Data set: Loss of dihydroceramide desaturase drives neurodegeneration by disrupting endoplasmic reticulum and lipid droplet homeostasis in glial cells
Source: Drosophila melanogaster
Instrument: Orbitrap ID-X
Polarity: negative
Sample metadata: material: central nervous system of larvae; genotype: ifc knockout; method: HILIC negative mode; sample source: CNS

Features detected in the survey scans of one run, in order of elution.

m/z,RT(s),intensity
105.046,930,2.6e3
120.972,930,2.3e3
91.030,932,2.0e4
99.019,932,8.5e3
116.934,932,3.8e3
125.035,932,3.2e3
143.108,932,2.3e3
138.031,934,4.2e3
98.967,934,3.1e3
122.025,934,2.3e3
157.052,936,8.5e3
88.004,936,3.8e3
74.994,936,3.3e3
76.970,936,3.1e3
127.015,936,2.2e3
113.024,936,2.1e3
91.021,938,6.3e3
141.030,938,2.8e3
81.046,938,2.2e3
158.950,938,2.0e3
173.495,940,4.4e3
112.004,940,3.9e3
130.051,940,3.6e3
96.009,940,3.6e3
123.056,940,3.2e3
194.906,940,3.1e3
122.025,940,2.3e3
88.988,940,2.1e3
114.936,942,7.3e3
111.056,942,3.9e3
154.942,942,3.5e3
162.031,942,2.5e3
154.960,942,2.3e3
137.035,947,3.6e3
103.015,947,3.4e3
133.041,949,4.0e3
172.063,949,3.7e3
85.029,949,3.6e3
67.030,951,2.4e3
68.014,953,1.8e4
96.960,953,5.4e3
76.970,957,3.5e3
